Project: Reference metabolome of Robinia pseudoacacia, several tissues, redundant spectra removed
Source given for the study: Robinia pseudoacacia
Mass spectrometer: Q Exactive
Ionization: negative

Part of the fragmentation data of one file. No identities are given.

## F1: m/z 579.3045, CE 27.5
61.9883=999

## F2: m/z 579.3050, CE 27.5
61.9883=999

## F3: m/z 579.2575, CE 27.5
59.0135=206 61.9882=525
125.0249=187 209.1163=199
228.2812=179 253.0922=160
289.1810=252 307.1910=454
464.3311=141 471.2373=179
482.4407=190 544.2040=174
579.2571=999

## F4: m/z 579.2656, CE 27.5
59.0098=22 59.0179=24
69.9063=23 71.0121=196
71.0165=94 73.0277=26
83.0120=26 85.0276=74
85.0335=24 87.0068=59
89.0225=193 89.0287=51
95.0117=22 99.0431=33
101.0223=182 101.0297=33
113.0223=94 119.0326=67
168.0038=23 251.1293=52
285.0408=44 309.0752=20
324.0988=26 327.1234=110
339.1239=97 387.1094=27
399.2022=999 400.2050=49
431.1871=30 579.2687=519

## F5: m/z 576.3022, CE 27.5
61.9883=999 80.9651=89
94.9810=27 225.0070=25

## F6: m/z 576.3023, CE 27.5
61.9883=999

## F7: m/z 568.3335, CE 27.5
61.9883=999

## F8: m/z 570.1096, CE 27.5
59.0137=23 61.9883=947
241.0142=49 242.0217=91
258.0163=96 269.0089=22
270.0166=38 273.0405=134
286.0114=68 287.0215=21
287.0557=34 301.0348=118
315.0150=26 316.0589=64
329.0301=77 330.0382=26
344.0532=361 345.0610=63
507.1137=999 508.1154=65

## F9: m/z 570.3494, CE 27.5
61.9883=999

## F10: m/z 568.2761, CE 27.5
61.9883=999

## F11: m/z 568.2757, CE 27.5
61.9883=999

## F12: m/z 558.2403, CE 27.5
59.0138=22 61.9883=999

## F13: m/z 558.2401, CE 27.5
61.9883=999

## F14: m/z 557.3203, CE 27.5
61.9883=999

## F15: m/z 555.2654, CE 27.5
59.0136=114 61.9883=78
71.0137=50 83.0499=37
89.0244=44 93.0347=29
101.0244=48 109.0292=68
113.0243=34 121.0296=33
122.0374=108 123.0449=51
133.0292=55 135.0446=27
149.0242=165 150.0322=786
151.0401=151 164.0476=45
165.0555=696 173.0605=28
180.0426=37 181.0505=115
195.0662=420 209.1181=999
227.1283=174 241.0501=49
253.0921=154 299.0916=25
313.1073=55 344.1252=91
345.1337=27 359.1492=250
445.2066=30 461.1585=64
507.2018=669 508.2057=52

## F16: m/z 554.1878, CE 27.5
61.9883=999

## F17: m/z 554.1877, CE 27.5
61.9883=999

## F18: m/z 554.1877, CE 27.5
61.9883=999

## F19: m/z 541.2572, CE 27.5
117.0346=128 119.0502=242
121.0291=38 145.0295=906
146.0329=21 163.0400=210
285.2069=79 413.2327=167
431.2434=68 505.2806=999
506.2835=61

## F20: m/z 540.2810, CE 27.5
61.9883=999 145.0294=39
505.2814=43

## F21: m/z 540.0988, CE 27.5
59.0138=55 61.9883=223
71.0138=35 101.0243=30
271.0246=242 299.0193=306
300.0269=192 314.0431=84
315.0507=466 329.0301=31
377.2892=22 462.0803=141
477.1032=999 478.1059=53

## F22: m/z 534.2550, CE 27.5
61.9883=999

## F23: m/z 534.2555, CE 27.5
61.9883=999

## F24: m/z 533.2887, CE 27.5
61.9881=22 78.9590=59
110.9854=48 145.0293=22
167.0116=23 185.0219=45
199.1342=185 279.1967=72
347.2590=60 365.2693=999
366.2715=41 533.2881=209

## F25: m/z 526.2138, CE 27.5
61.9883=999

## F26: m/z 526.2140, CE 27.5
61.9883=999

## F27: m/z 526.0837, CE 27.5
59.0138=26 61.9884=29
75.0086=25 272.0325=25
300.0273=511 301.0350=443
463.0880=999 464.0906=48

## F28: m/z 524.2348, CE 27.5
59.0138=232 61.9883=999
71.0138=46 85.0295=27
101.0244=35 286.0799=23
299.0562=27 301.1050=26
302.1119=23 375.2392=25
461.1090=47

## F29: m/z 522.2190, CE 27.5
59.0138=36 61.9883=999
287.2227=34

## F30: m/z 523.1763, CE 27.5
71.0138=15 78.9590=708
99.9258=175 100.9337=17
110.9853=112 115.9207=276
116.9285=146 150.9798=17
164.9962=18 178.8842=151
179.8921=344 180.9003=101
193.9076=374 194.8788=25
194.9158=207 196.8948=430
218.9146=15 236.9256=17
248.9258=34 249.9330=46
255.2329=41 266.9374=28
355.1562=17 411.1847=50
523.1765=999

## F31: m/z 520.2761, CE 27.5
59.0138=209 61.9883=999
64.8828=23 78.9590=166
121.0295=35 152.9956=282
257.1651=25 279.2338=23
297.2423=82 339.2536=138
361.4245=23 433.2354=67
440.0836=25

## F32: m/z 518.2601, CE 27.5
61.9883=999

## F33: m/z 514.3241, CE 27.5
61.9883=999

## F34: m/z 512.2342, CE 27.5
61.9883=999 69.3846=22

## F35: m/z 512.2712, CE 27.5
61.9883=999

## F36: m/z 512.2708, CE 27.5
61.9883=999

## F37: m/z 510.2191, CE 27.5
61.9883=999 447.0929=23

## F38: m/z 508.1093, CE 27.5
61.9883=999

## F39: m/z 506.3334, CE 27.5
61.9883=999 185.0220=30

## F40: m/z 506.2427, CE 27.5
61.9883=999 70.0743=54
